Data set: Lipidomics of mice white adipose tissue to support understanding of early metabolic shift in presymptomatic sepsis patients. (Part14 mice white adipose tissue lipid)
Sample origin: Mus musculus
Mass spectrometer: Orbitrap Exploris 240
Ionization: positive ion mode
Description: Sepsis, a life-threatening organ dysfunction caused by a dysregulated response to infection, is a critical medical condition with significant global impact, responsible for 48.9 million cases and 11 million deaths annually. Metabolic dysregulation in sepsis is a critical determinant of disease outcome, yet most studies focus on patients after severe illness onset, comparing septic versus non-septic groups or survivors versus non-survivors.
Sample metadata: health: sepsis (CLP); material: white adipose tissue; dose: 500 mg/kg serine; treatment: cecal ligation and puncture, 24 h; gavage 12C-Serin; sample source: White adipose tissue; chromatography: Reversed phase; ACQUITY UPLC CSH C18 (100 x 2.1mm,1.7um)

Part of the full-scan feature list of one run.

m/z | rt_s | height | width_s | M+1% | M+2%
223.064 | 839 | 4.7e5 | 72 | - | -
1241.173 | 839 | 3.7e5 | 3 | - | -
1280.222 | 839 | 2.4e5 | 3 | - | -
999.290 | 839 | 2.4e5 | 3 | - | -
558.421 | 839 | 2.2e5 | 13 | - | -
718.598 | 840 | 1.9e6 | 4 | 41 | 21
1068.366 | 840 | 1.5e6 | 3 | 78 | 84
685.436 | 840 | 1.0e6 | 19 | - | -
818.226 | 840 | 6.8e5 | 3 | 83 | 53
1386.193 | 840 | 6.4e5 | 15 | - | -
1081.362 | 840 | 6.3e5 | 3 | - | -
774.661 | 840 | 6.2e5 | 4 | 48 | -
739.522 | 840 | 6.0e5 | 3 | 49 | -
605.512 | 840 | 5.7e5 | 4 | 50 | -
1443.257 | 840 | 5.6e5 | 14 | - | -
1445.257 | 840 | 5.1e5 | 13 | - | -
723.556 | 840 | 5.0e5 | 3 | 67 | -
760.645 | 840 | 4.0e5 | 6 | 52 | -
224.128 | 840 | 3.4e5 | 57 | - | -
600.556 | 840 | 2.9e5 | 3 | - | -
711.531 | 840 | 2.4e5 | 5 | - | -
1284.276 | 840 | 2.2e5 | 5 | - | -
1392.190 | 840 | 1.9e5 | 3 | - | -
1056.276 | 841 | 2.2e6 | 3 | 102 | 104
1112.339 | 841 | 7.2e5 | 3 | 91 | 90
746.629 | 841 | 3.8e5 | 5 | 74 | -
633.507 | 841 | 7.9e5 | 7 | - | -
1390.192 | 841 | 5.1e5 | 13 | - | -
1324.321 | 841 | 4.1e5 | 13 | - | -
685.617 | 842 | 3.5e5 | 9 | - | -
1204.239 | 843 | 1.1e6 | 4 | 111 | 106
704.583 | 843 | 6.3e5 | 4 | 53 | -
1103.319 | 843 | 5.6e5 | 5 | 80 | 56
1095.217 | 843 | 1.9e5 | 3 | 85 | 100
1131.350 | 843 | 1.7e6 | 5 | 93 | 60
1130.349 | 843 | 1.5e6 | 5 | - | -
1140.733 | 843 | 1.2e6 | 3 | 87 | 37
647.502 | 843 | 1.0e6 | 4 | 44 | -
1218.254 | 843 | 6.1e5 | 5 | 111 | -
1067.645 | 843 | 4.6e5 | 3 | 88 | -
1102.317 | 843 | 4.5e5 | 4 | - | -
668.619 | 843 | 4.2e5 | 6 | 48 | -
1116.336 | 843 | 3.9e5 | 12 | 84 | 69
1081.239 | 843 | 2.4e5 | 4 | 53 | -
1210.294 | 843 | 2.0e5 | 3 | - | -
1080.239 | 843 | 2.0e5 | 3 | - | -
1198.139 | 843 | 1.9e5 | 6 | 89 | -
591.535 | 843 | 1.7e5 | 3 | - | -
339.289 | 843 | 1.7e5 | 5 | - | -
1074.287 | 844 | 1.9e6 | 5 | 107 | 104
831.694 | 844 | 1.8e5 | 5 | - | -
666.687 | 845 | 1.4e6 | 5 | 51 | 11
593.598 | 845 | 1.4e6 | 5 | 43 | 11
730.597 | 845 | 8.4e5 | 4 | 49 | -
684.613 | 845 | 8.2e5 | 7 | - | -
694.635 | 845 | 4.4e5 | 4 | 44 | -
735.555 | 845 | 3.3e5 | 4 | - | -
724.535 | 845 | 3.1e5 | 14 | - | -
615.580 | 845 | 2.7e5 | 5 | - | -
786.660 | 845 | 2.7e5 | 4 | - | -
751.524 | 845 | 2.2e5 | 3 | - | -
673.517 | 845 | 1.1e6 | 4 | 42 | -
670.597 | 845 | 4.8e5 | 7 | 54 | -
649.480 | 845 | 4.4e5 | 8 | 51 | -
634.510 | 845 | 3.4e5 | 7 | - | -
966.225 | 845 | 2.5e5 | 5 | 94 | 96
787.665 | 845 | 2.2e5 | 3 | - | -
1296.059 | 845 | 2.0e5 | 3 | - | -
680.617 | 846 | 4.3e5 | 4 | - | -
756.614 | 847 | 2.3e5 | 3 | - | -
1172.305 | 848 | 2.1e6 | 3 | 106 | -
1144.273 | 848 | 5.8e5 | 4 | 95 | 98
1158.286 | 848 | 4.9e5 | 4 | 110 | -
1192.314 | 848 | 4.1e5 | 5 | 75 | 42
1207.299 | 849 | 8.1e5 | 3 | 88 | 62
1206.302 | 849 | 6.1e5 | 3 | - | -
1264.355 | 849 | 3.3e5 | 4 | 89 | 63
1262.357 | 849 | 2.6e5 | 3 | - | -
1252.229 | 849 | 1.8e5 | 3 | 105 | -
721.609 | 851 | 5.4e5 | 3 | - | -
1224.304 | 851 | 5.3e5 | 4 | 100 | -
1322.323 | 851 | 4.6e5 | 2 | 124 | -
678.604 | 851 | 4.5e5 | 5 | 50 | -
1325.319 | 851 | 4.0e5 | 13 | - | -
1332.223 | 851 | 2.7e5 | 7 | - | -
740.641 | 851 | 2.7e5 | 6 | 51 | -
1348.085 | 851 | 1.9e6 | 3 | 96 | 46
1269.259 | 851 | 1.0e6 | 5 | - | -
1226.301 | 851 | 7.1e5 | 5 | 61 | -
1283.363 | 851 | 5.0e5 | 8 | 60 | -
694.598 | 851 | 4.5e5 | 5 | 54 | -
888.303 | 851 | 4.1e5 | 3 | 67 | -
751.562 | 851 | 3.5e5 | 24 | - | -
760.221 | 851 | 3.0e5 | 3 | - | -
407.316 | 851 | 2.4e5 | 3 | - | -
766.655 | 851 | 2.2e5 | 5 | - | -
708.512 | 852 | 2.3e6 | 24 | 43 | -
1374.103 | 852 | 5.4e5 | 3 | 101 | -
765.675 | 852 | 3.9e5 | 5 | - | -
383.316 | 852 | 2.0e5 | 3 | - | -
550.628 | 852 | 1.9e5 | 6 | - | -
816.300 | 853 | 1.0e6 | 3 | - | -
817.300 | 853 | 9.2e5 | 3 | 71 | 37
1280.361 | 853 | 4.3e5 | 7 | 101 | -
556.442 | 853 | 3.1e5 | 8 | - | -
752.564 | 853 | 3.0e5 | 8 | - | -
1140.733 | 853 | 1.8e6 | 4 | 87 | 37
1296.203 | 853 | 1.2e6 | 3 | 52 | -
1067.643 | 853 | 1.0e6 | 3 | 70 | -
1335.393 | 853 | 9.8e5 | 5 | - | -
1384.289 | 853 | 9.0e5 | 28 | - | -
1382.290 | 853 | 6.7e5 | 28 | - | -
299.062 | 853 | 4.3e5 | 5 | - | -
1400.117 | 853 | 3.8e5 | 3 | - | -
368.425 | 853 | 3.8e5 | 7 | - | -
1085.671 | 853 | 3.3e5 | 3 | - | -
731.533 | 853 | 3.0e5 | 4 | - | -
602.447 | 853 | 2.1e5 | 7 | - | -
964.782 | 853 | 1.8e5 | 15 | - | -
1317.295 | 854 | 1.0e6 | 4 | 87 | 47
1296.566 | 854 | 9.7e5 | 3 | 69 | -
634.614 | 854 | 9.3e5 | 4 | 44 | -
1294.163 | 854 | 9.1e5 | 3 | 112 | -
1316.295 | 854 | 7.8e5 | 4 | - | -
1294.565 | 854 | 7.6e5 | 3 | - | -
203.086 | 854 | 7.4e5 | 5 | - | -
1321.378 | 854 | 6.3e5 | 4 | - | -
1315.293 | 854 | 5.1e5 | 4 | - | -
634.540 | 854 | 4.5e5 | 5 | - | -
615.494 | 854 | 3.6e5 | 5 | - | -
227.450 | 854 | 3.3e5 | 3 | - | -
359.028 | 854 | 3.1e5 | 3 | - | -
283.175 | 854 | 3.1e5 | 113 | - | -
355.070 | 854 | 3.1e5 | 6 | - | -
268.979 | 854 | 2.9e5 | 3 | - | -
572.437 | 854 | 2.8e5 | 18 | - | -
670.241 | 854 | 2.6e5 | 14 | - | -
543.340 | 854 | 2.6e5 | 6 | - | -
596.223 | 854 | 2.4e5 | 17 | - | -
722.593 | 854 | 2.2e5 | 3 | - | -
226.952 | 854 | 2.2e5 | 20 | - | -
839.620 | 854 | 2.1e5 | 10 | - | -
610.625 | 855 | 4.5e5 | 31 | 36 | -
656.593 | 855 | 4.4e5 | 3 | - | -
707.703 | 855 | 3.2e5 | 5 | - | -
520.333 | 855 | 2.6e5 | 12 | - | -
473.377 | 855 | 2.1e5 | 6 | - | -
788.676 | 855 | 1.6e6 | 5 | 58 | 29
753.543 | 855 | 1.3e6 | 4 | 55 | -
774.661 | 855 | 1.1e6 | 5 | 58 | -
738.574 | 855 | 7.2e5 | 3 | - | -
837.684 | 855 | 5.8e5 | 5 | - | -
1224.340 | 855 | 2.7e5 | 3 | - | -
1359.312 | 855 | 2.0e5 | 5 | - | -
760.645 | 856 | 9.8e5 | 5 | 55 | -
1309.093 | 856 | 3.6e5 | 3 | - | -
570.458 | 856 | 3.0e5 | 123 | - | -
755.501 | 857 | 2.9e5 | 3 | - | -
889.688 | 857 | 2.6e5 | 5 | - | -
1387.288 | 857 | 2.4e5 | 17 | - | -
792.671 | 857 | 2.2e5 | 3 | - | -
726.624 | 857 | 2.1e5 | 5 | - | -
892.542 | 857 | 1.8e5 | 20 | - | -
341.305 | 857 | 1.4e6 | 5 | - | -
597.545 | 857 | 1.4e6 | 3 | 45 | -
313.274 | 857 | 1.4e6 | 3 | 24 | -
1267.261 | 857 | 1.3e6 | 7 | - | -
687.514 | 857 | 1.2e6 | 3 | 57 | -
643.603 | 857 | 1.1e6 | 5 | - | -
670.634 | 857 | 9.3e5 | 3 | 39 | -
1270.256 | 857 | 8.1e5 | 9 | 61 | 25
1232.040 | 857 | 7.1e5 | 3 | 96 | 42
681.496 | 857 | 6.9e5 | 3 | - | -
1211.110 | 857 | 5.6e5 | 3 | 101 | -
749.487 | 857 | 4.8e5 | 4 | - | -
724.643 | 857 | 4.7e5 | 7 | 53 | -
677.486 | 857 | 4.5e5 | 3 | - | -
884.733 | 857 | 4.2e5 | 5 | - | -
750.407 | 857 | 3.7e5 | 3 | - | -
710.516 | 857 | 3.7e5 | 9 | 44 | -
754.656 | 857 | 2.5e5 | 5 | - | -
1224.308 | 857 | 2.3e5 | 5 | - | -
817.471 | 857 | 2.2e5 | 3 | - | -
764.450 | 857 | 2.1e5 | 3 | - | -
710.394 | 857 | 2.0e5 | 9 | - | -
673.536 | 857 | 1.9e5 | 8 | - | -
913.768 | 857 | 1.9e5 | 3 | - | -
668.582 | 858 | 1.1e6 | 7 | 45 | 15
1324.316 | 858 | 8.7e5 | 7 | 66 | 50
371.240 | 858 | 3.3e5 | 9 | - | -
710.626 | 858 | 2.5e5 | 7 | - | -
705.506 | 858 | 2.1e5 | 4 | - | -
388.254 | 859 | 2.8e5 | 110 | - | -
642.566 | 859 | 2.4e5 | 7 | - | -
1442.258 | 859 | 1.9e5 | 6 | - | -
1056.275 | 859 | 1.9e6 | 5 | 98 | 98
1156.386 | 859 | 1.7e6 | 3 | 100 | 77
1142.383 | 859 | 1.6e6 | 3 | 79 | 82
605.550 | 859 | 1.4e6 | 4 | 51 | -
1155.381 | 859 | 9.8e5 | 4 | - | -
1112.340 | 859 | 4.2e5 | 3 | 93 | -
1478.241 | 859 | 2.9e5 | 19 | - | -
756.614 | 859 | 2.8e5 | 3 | - | -
1141.366 | 859 | 2.5e5 | 3 | - | -
566.570 | 859 | 2.5e5 | 28 | - | -
910.750 | 859 | 2.2e5 | 10 | 72 | -
978.832 | 859 | 2.1e5 | 5 | - | -
915.703 | 859 | 1.9e5 | 5 | - | -
682.635 | 860 | 2.3e6 | 4 | 46 | 11
721.595 | 860 | 1.7e6 | 3 | 37 | -
623.561 | 860 | 1.0e6 | 3 | 41 | -
339.289 | 860 | 9.4e5 | 4 | 24 | -
716.641 | 860 | 9.1e5 | 5 | 48 | -
696.649 | 860 | 8.8e5 | 4 | 49 | -
649.577 | 860 | 5.8e5 | 4 | 41 | -
950.802 | 860 | 3.8e5 | 7 | 60 | -
367.321 | 860 | 3.5e5 | 5 | - | -
707.513 | 860 | 3.2e5 | 3 | - | -
1284.066 | 860 | 2.3e5 | 4 | - | -
708.650 | 860 | 2.0e6 | 4 | 47 | 12
694.634 | 860 | 1.6e6 | 4 | 51 | -
1130.294 | 860 | 1.2e6 | 3 | 110 | -
1320.128 | 860 | 8.2e5 | 3 | 88 | -
631.566 | 860 | 8.0e5 | 4 | 31 | -
713.530 | 860 | 4.9e5 | 4 | 41 | -
722.664 | 860 | 4.7e5 | 4 | 44 | -
549.507 | 860 | 2.9e5 | 37 | - | -
758.629 | 860 | 2.9e5 | 5 | 51 | -
744.670 | 860 | 2.1e5 | 3 | - | -
1186.357 | 861 | 6.4e5 | 3 | 109 | -
739.546 | 861 | 3.6e5 | 5 | 49 | -
1476.240 | 861 | 2.0e5 | 15 | - | -
1006.864 | 861 | 1.7e5 | 7 | - | -
1006.720 | 861 | 1.7e5 | 7 | - | -
1282.305 | 862 | 2.5e5 | 3 | - | -
736.644 | 863 | 8.7e5 | 5 | - | -
774.358 | 863 | 4.3e5 | 3 | - | -
750.661 | 864 | 1.8e6 | 5 | 50 | 14
699.553 | 864 | 1.6e6 | 4 | 44 | 11
715.527 | 864 | 8.8e5 | 4 | 45 | 20
722.629 | 864 | 6.0e5 | 6 | 50 | -
772.274 | 864 | 4.8e5 | 4 | 64 | 44
670.611 | 864 | 2.2e6 | 4 | 48 | 12
721.718 | 864 | 1.3e6 | 4 | 52 | 16
630.619 | 864 | 9.6e5 | 4 | 46 | -
686.585 | 864 | 3.2e5 | 4 | 44 | -
707.704 | 864 | 2.2e5 | 3 | - | -
892.245 | 865 | 3.0e5 | 3 | 89 | 80
720.614 | 866 | 2.2e6 | 5 | 48 | -
697.575 | 866 | 1.7e6 | 4 | 43 | 8
622.614 | 866 | 1.3e6 | 4 | 45 | -
776.676 | 866 | 9.9e5 | 4 | 61 | 21
725.569 | 866 | 9.8e5 | 4 | 44 | -
644.596 | 866 | 8.1e5 | 4 | 43 | -
713.548 | 866 | 6.6e5 | 4 | 48 | -
741.543 | 866 | 6.6e5 | 4 | 46 | -
762.661 | 866 | 5.4e5 | 4 | 49 | 17
695.703 | 866 | 5.3e5 | 4 | 47 | -
604.603 | 866 | 4.8e5 | 4 | 48 | -
734.666 | 866 | 2.8e5 | 3 | 46 | -
934.345 | 866 | 1.9e6 | 3 | 87 | 75
1268.260 | 866 | 1.4e6 | 15 | - | -
1266.260 | 866 | 1.0e6 | 18 | - | -
708.651 | 866 | 4.2e5 | 3 | - | -
1262.355 | 866 | 2.2e5 | 5 | - | -
749.649 | 866 | 2.2e5 | 3 | - | -
1477.243 | 866 | 1.8e5 | 24 | - | -
687.533 | 867 | 1.1e6 | 4 | 49 | 20
1206.293 | 867 | 6.1e5 | 5 | 120 | -
906.260 | 867 | 4.1e5 | 3 | 78 | 86
1263.357 | 867 | 2.9e5 | 4 | 110 | 74
606.618 | 867 | 2.6e5 | 3 | - | -
220.935 | 867 | 1.8e5 | 91 | - | -
1417.277 | 868 | 3.1e5 | 20 | - | -
834.719 | 868 | 2.5e5 | 6 | - | -
240.096 | 868 | 2.4e5 | 81 | - | -
1473.340 | 868 | 1.9e5 | 18 | - | -
1355.358 | 868 | 1.9e5 | 3 | - | -
459.362 | 868 | 1.7e5 | 6 | - | -
926.687 | 868 | 1.7e5 | 7 | - | -
784.666 | 868 | 1.7e5 | 11 | - | -
1469.454 | 868 | 1.7e5 | 3 | 86 | -
1396.410 | 868 | 1.9e6 | 3 | 131 | -
1410.417 | 868 | 1.9e6 | 4 | 131 | -
1056.276 | 868 | 1.3e6 | 4 | 103 | 95
1409.409 | 868 | 7.7e5 | 4 | - | -
1369.165 | 868 | 5.8e5 | 3 | 124 | 78
1369.604 | 868 | 5.3e5 | 4 | 115 | -
1390.311 | 868 | 5.2e5 | 4 | 129 | 102
1369.213 | 868 | 5.0e5 | 3 | 120 | -
1368.165 | 868 | 4.1e5 | 3 | - | -
1372.204 | 868 | 3.4e5 | 3 | - | -
1395.398 | 868 | 3.1e5 | 4 | - | -
1389.308 | 868 | 3.0e5 | 4 | - | -
1370.100 | 868 | 2.6e5 | 3 | 235 | -
1336.340 | 868 | 2.3e5 | 3 | - | -
440.358 | 868 | 2.2e5 | 21 | - | -
473.377 | 868 | 2.2e5 | 5 | - | -
359.029 | 868 | 2.0e5 | 3 | - | -
1479.242 | 868 | 1.9e5 | 18 | 87 | -
928.758 | 868 | 1.8e5 | 3 | - | -
720.873 | 868 | 1.8e5 | 9 | - | -
1127.392 | 868 | 1.7e5 | 3 | - | -
639.660 | 869 | 2.9e5 | 34 | - | -
394.353 | 869 | 1.7e5 | 26 | - | -
758.630 | 870 | 1.7e5 | 3 | - | -
649.633 | 870 | 5.6e5 | 4 | - | -
721.718 | 870 | 3.6e5 | 4 | - | -
569.434 | 871 | 2.1e5 | 13 | - | -
829.716 | 871 | 1.7e5 | 6 | 55 | -
1042.245 | 872 | 1.8e5 | 3 | - | -
633.543 | 873 | 1.7e5 | 3 | - | -
962.323 | 874 | 2.2e5 | 4 | - | -
906.259 | 875 | 1.6e6 | 4 | 92 | 77
698.630 | 875 | 1.6e6 | 4 | 45 | 17
677.512 | 875 | 1.6e6 | 4 | 43 | 19
1323.323 | 876 | 7.7e5 | 8 | - | -
1322.322 | 876 | 5.7e5 | 14 | - | -
654.603 | 876 | 4.1e5 | 4 | 45 | -
659.559 | 876 | 3.1e5 | 5 | - | -
858.717 | 876 | 2.0e5 | 7 | - | -
890.319 | 876 | 6.9e5 | 3 | - | -
892.319 | 876 | 6.3e5 | 3 | 45 | -
891.320 | 876 | 6.3e5 | 3 | - | -
680.619 | 876 | 2.7e5 | 5 | - | -
759.568 | 876 | 1.9e5 | 11 | - | -
1244.436 | 877 | 2.3e6 | 4 | - | -
202.078 | 877 | 2.1e6 | 5 | 12 | -
1217.402 | 877 | 8.8e5 | 3 | 76 | 54
1230.403 | 877 | 8.1e5 | 4 | 98 | 72
1216.402 | 877 | 6.6e5 | 3 | - | -
912.766 | 877 | 5.4e5 | 10 | 73 | -
1229.400 | 877 | 5.2e5 | 4 | - | -
860.734 | 877 | 4.7e5 | 18 | 65 | -
1378.132 | 877 | 4.6e5 | 3 | 79 | -
915.784 | 877 | 4.2e5 | 4 | - | -
1352.120 | 877 | 4.1e5 | 3 | 94 | -
203.086 | 877 | 3.7e5 | 5 | - | -
1356.320 | 877 | 3.2e5 | 6 | 84 | -
917.720 | 877 | 3.0e5 | 11 | 72 | -
1359.312 | 877 | 2.8e5 | 6 | 49 | -
968.826 | 877 | 2.4e5 | 5 | - | -
722.630 | 877 | 1.8e5 | 3 | - | -
891.704 | 878 | 4.2e5 | 15 | 65 | -
865.688 | 878 | 4.2e5 | 11 | 40 | -
723.627 | 878 | 2.0e5 | 5 | - | -
774.565 | 878 | 2.0e5 | 8 | - | -
720.537 | 878 | 1.9e5 | 9 | - | -
624.630 | 878 | 1.7e5 | 3 | - | -
1206.303 | 878 | 1.1e6 | 5 | 89 | 83
1204.313 | 878 | 6.2e5 | 3 | 105 | -
886.750 | 878 | 6.2e5 | 14 | 69 | -
1262.366 | 878 | 5.6e5 | 3 | 99 | 86
940.796 | 878 | 3.1e5 | 9 | 63 | -
884.734 | 878 | 2.8e5 | 9 | 51 | -
749.641 | 878 | 2.4e5 | 4 | - | -
1405.154 | 878 | 2.2e5 | 3 | - | -
1260.378 | 878 | 2.0e5 | 3 | - | -
755.559 | 879 | 1.7e6 | 5 | 45 | 21
776.677 | 879 | 1.2e6 | 5 | 54 | -
762.660 | 879 | 1.0e6 | 5 | 58 | -
636.629 | 881 | 1.0e6 | 4 | 41 | -
709.719 | 881 | 3.4e5 | 3 | 60 | -
781.578 | 881 | 3.3e5 | 6 | 40 | -
1058.275 | 881 | 3.0e5 | 3 | 69 | -
1057.276 | 881 | 2.4e5 | 4 | - | -
1470.429 | 882 | 9.9e5 | 3 | 130 | -
1484.434 | 882 | 9.0e5 | 5 | 130 | -
658.612 | 882 | 6.9e5 | 4 | 44 | -
288.922 | 882 | 5.5e5 | 122 | - | -
1483.428 | 882 | 3.8e5 | 4 | - | -
618.619 | 882 | 3.4e5 | 4 | 45 | -
1443.165 | 882 | 3.2e5 | 3 | 122 | 81
1416.277 | 882 | 3.2e5 | 17 | - | -
1443.640 | 882 | 2.8e5 | 3 | 130 | -
765.603 | 882 | 2.8e5 | 3 | 57 | -
1463.327 | 882 | 2.7e5 | 3 | 126 | -
680.618 | 882 | 2.5e5 | 3 | - | -
816.709 | 882 | 2.4e5 | 6 | 53 | -
1443.219 | 882 | 2.1e5 | 3 | 135 | -
1469.420 | 882 | 2.0e5 | 3 | - | -
476.306 | 882 | 2.0e5 | 30 | - | -
1446.636 | 882 | 1.9e5 | 3 | - | -
760.645 | 882 | 6.6e5 | 5 | 52 | -
746.630 | 882 | 2.6e5 | 4 | - | -
802.693 | 882 | 2.4e5 | 5 | 63 | -
910.750 | 883 | 4.4e5 | 5 | 69 | -
1418.276 | 883 | 3.9e5 | 32 | 77 | 58
966.813 | 883 | 3.2e5 | 4 | 72 | -
915.707 | 883 | 2.6e5 | 4 | 89 | -
841.688 | 883 | 2.1e5 | 11 | 43 | -
1144.347 | 886 | 1.4e6 | 4 | 113 | 104
836.733 | 886 | 3.1e5 | 11 | 54 | -
1008.364 | 886 | 1.3e6 | 3 | 90 | 81
883.680 | 886 | 3.1e5 | 6 | 53 | -
966.263 | 886 | 1.8e5 | 3 | 87 | 76
786.660 | 887 | 3.8e5 | 5 | 61 | -
670.598 | 887 | 3.4e5 | 5 | 47 | -
726.660 | 887 | 2.6e5 | 5 | 50 | -
842.727 | 887 | 1.8e5 | 3 | - | -
